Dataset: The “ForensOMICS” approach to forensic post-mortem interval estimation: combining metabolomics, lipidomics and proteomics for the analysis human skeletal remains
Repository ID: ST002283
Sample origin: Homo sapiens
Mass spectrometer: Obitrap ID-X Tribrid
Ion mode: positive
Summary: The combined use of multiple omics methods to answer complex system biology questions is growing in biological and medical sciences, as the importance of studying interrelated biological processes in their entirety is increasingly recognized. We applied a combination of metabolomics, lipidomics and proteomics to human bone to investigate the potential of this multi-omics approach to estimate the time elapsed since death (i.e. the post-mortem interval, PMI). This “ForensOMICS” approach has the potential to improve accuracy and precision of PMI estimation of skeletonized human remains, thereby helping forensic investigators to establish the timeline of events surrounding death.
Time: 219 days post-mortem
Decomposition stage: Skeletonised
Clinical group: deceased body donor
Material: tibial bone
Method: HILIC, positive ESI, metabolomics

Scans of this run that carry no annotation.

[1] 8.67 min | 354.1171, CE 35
#质荷比, 相对强度
98.9295, 40
103.0749, 76
239.8676, 51
248.0522, 42
313.7872, 52
323.7006, 45
354.1161, 100

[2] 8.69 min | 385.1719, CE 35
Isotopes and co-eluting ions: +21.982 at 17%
#质荷比, 相对强度
70.0648, 83
94.9672, 34
114.0544, 52
171.0758, 36
187.1068, 100
216.0227, 35
324.3257, 86

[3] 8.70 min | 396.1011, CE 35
#质荷比, 相对强度
86.9401, 11
92.0507, 15
107.1008, 14
136.9209, 14
170.9217, 16
300.8115, 15
338.1428, 100

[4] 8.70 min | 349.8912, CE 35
#质荷比, 相对强度
90.9761, 100
279.1083, 31

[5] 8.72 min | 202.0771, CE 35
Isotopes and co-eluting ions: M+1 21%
#质荷比, 相对强度
80.9566, 4
82.9693, 3
110.1051, 3
173.0181, 4
202.0770, 100

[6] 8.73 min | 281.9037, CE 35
#质荷比, 相对强度
61.3710, 45
63.8669, 47
90.9762, 63
93.3142, 48
96.5089, 50
147.3343, 49
147.3448, 51
147.3540, 100
147.3642, 92
147.3743, 64
147.3843, 46
173.4593, 89
188.9558, 51
190.7503, 43
192.0090, 52
199.3054, 45
238.3047, 58

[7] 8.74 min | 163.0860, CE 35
#质荷比, 相对强度
105.0328, 31
114.1077, 25
163.0861, 100

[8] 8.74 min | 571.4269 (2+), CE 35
#质荷比, 相对强度
133.0851, 98
147.3427, 79
147.3531, 91
147.3626, 81
147.3729, 63
147.3806, 55
160.2513, 48
173.4584, 100
173.4658, 49
193.9138, 49
259.5532, 49
307.0126, 57
436.3878, 55
779.6455, 51
788.6295, 55
799.7156, 63
908.6371, 55
1039.6569, 55

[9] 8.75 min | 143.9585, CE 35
#质荷比, 相对强度
58.0648, 100
72.0807, 33
74.9236, 30
81.0788, 31
84.0802, 34
98.0960, 82

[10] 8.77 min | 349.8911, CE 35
#质荷比, 相对强度
88.0526, 19
89.0594, 18
90.9761, 100
116.8985, 17
117.1221, 18
122.0650, 18
124.9344, 17
143.1542, 17
281.9030, 24

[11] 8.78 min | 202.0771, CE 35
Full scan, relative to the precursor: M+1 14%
#质荷比, 相对强度
52.0575, 3
98.0109, 3
202.0768, 100

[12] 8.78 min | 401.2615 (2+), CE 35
#质荷比, 相对强度
89.0592, 41
93.4280, 19
94.1765, 17
103.3190, 18
119.0077, 19
132.3324, 27
133.0853, 36
146.7250, 25
149.8471, 27
165.9114, 27
173.4585, 100
188.8536, 23
256.4812, 30
268.9957, 34
272.9010, 31
279.5644, 35
291.4077, 31
414.3594, 31

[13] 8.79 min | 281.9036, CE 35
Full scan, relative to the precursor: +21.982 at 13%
#质荷比, 相对强度
69.0755, 41
90.9761, 100
140.8997, 43
141.0698, 35
145.0281, 38
236.1563, 41

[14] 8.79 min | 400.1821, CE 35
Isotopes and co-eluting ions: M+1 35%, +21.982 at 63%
#质荷比, 相对强度
70.0647, 100
149.1718, 30
163.8749, 28
202.1172, 34
207.8531, 35
253.9848, 33
366.0293, 27
391.1841, 29
398.3190, 27

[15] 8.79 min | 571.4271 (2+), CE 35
#质荷比, 相对强度
111.4183, 7
120.8764, 9
126.1089, 7
133.0852, 15
173.4614, 100
189.8345, 9
204.8576, 8
218.6681, 10
331.5722, 9
368.7963, 9
458.5258, 10
491.9128, 10
523.9008, 11
598.1727, 11

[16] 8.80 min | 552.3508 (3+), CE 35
#质荷比, 相对强度
138.4498, 16
146.1900, 17
173.4590, 100
173.4676, 37
215.1507, 21
221.1381, 25
230.5120, 18
281.3995, 22
320.6381, 22
425.6704, 21
535.4515, 44
567.8445, 23
589.5719, 24
1098.0438, 25

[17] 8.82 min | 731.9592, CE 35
#质荷比, 相对强度
89.0596, 100
119.1142, 44
133.0861, 61
145.9026, 44
147.9225, 43
147.9893, 38
148.0840, 39
382.9467, 46
724.3221, 44

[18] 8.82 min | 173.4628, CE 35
#质荷比, 相对强度
71.3481, 36
87.6708, 40
92.4436, 37
101.1230, 37
101.5184, 37
102.2898, 38
120.6503, 38
147.3339, 48
147.3414, 38
147.3530, 79
147.3627, 100
147.3716, 78
149.8106, 40
156.3208, 39
162.7641, 49
173.4651, 50

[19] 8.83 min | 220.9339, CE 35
#质荷比, 相对强度
81.5439, 44
87.0335, 43
90.9762, 90
131.5513, 44
132.6737, 44
140.0679, 46
173.4576, 100

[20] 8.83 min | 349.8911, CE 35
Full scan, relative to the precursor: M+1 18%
#质荷比, 相对强度
89.0993, 17
90.9762, 100
91.0179, 21
223.2238, 22
306.0762, 17
341.9077, 16

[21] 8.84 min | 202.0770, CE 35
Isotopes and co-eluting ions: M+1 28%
#质荷比, 相对强度
63.6632, 3
64.7096, 3
67.3551, 3
76.3117, 3
134.1319, 3
141.8409, 4
160.5007, 3
164.4702, 4
173.4614, 20
202.0771, 100

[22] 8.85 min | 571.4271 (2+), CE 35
#质荷比, 相对强度
112.3592, 27
133.0854, 100
147.3414, 42
147.3502, 55
147.3585, 79
147.3692, 37
147.3782, 32
150.0182, 32
164.1242, 35
173.4607, 97
180.5004, 31
197.7304, 41
223.7331, 39
232.0783, 37
368.6335, 37
614.3441, 40
647.1978, 38
1016.4200, 41

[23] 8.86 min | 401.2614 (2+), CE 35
#质荷比, 相对强度
89.0591, 12
103.6394, 9
120.1007, 8
121.3492, 10
125.3449, 9
128.6801, 8
133.0854, 10
158.8964, 9
158.9138, 9
173.4597, 100
177.1114, 15
245.7239, 14
249.4262, 11
253.7600, 12
264.1872, 12
276.7477, 14
616.7138, 13
657.4318, 15

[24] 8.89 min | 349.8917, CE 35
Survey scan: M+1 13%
#质荷比, 相对强度
90.9762, 100
146.1377, 10
235.2974, 10

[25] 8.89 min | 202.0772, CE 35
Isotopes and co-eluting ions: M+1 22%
#质荷比, 相对强度
81.0666, 4
161.0008, 3
202.0771, 100

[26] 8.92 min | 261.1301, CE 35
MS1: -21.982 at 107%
#质荷比, 相对强度
61.3466, 7
61.4335, 8
92.4608, 7
97.1561, 8
97.4116, 7
98.0165, 9
113.7645, 7
121.3936, 7
173.4557, 45
173.4653, 74
209.6841, 8
261.1300, 100

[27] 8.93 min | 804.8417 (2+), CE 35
#质荷比, 相对强度
147.3502, 5
147.3591, 6
158.9634, 28
173.4595, 5
226.9507, 100
227.9541, 4
294.9372, 7
362.9257, 34
430.9135, 36
498.9002, 9
566.8879, 15
634.8744, 11
702.8629, 12
770.8501, 8
838.8359, 6
906.8186, 5
927.3329, 4
1171.0415, 4

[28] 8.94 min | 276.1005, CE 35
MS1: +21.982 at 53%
#质荷比, 相对强度
68.2309, 8
71.2572, 6
78.2030, 6
83.2557, 7
115.2471, 8
133.2828, 6
141.0112, 8
146.7773, 6
154.3804, 6
173.4584, 100
173.4675, 15
199.6939, 7
200.0845, 39
244.0746, 7
246.3709, 6

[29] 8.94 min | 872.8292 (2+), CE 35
#质荷比, 相对强度
158.9634, 27
173.4617, 30
226.9506, 100
294.9383, 7
362.9256, 39
430.9132, 42
498.9003, 13
566.8867, 18
634.8735, 12
702.8620, 21
770.8486, 16
838.8359, 13
906.8213, 8
1042.8054, 4

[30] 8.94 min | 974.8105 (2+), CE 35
#质荷比, 相对强度
158.9634, 24
173.4621, 10
226.9506, 100
294.9377, 6
362.9252, 37
430.9123, 55
498.8992, 23
566.8856, 27
634.8723, 17
702.8593, 13
770.8456, 7
838.8336, 4
906.8181, 5
974.8063, 4
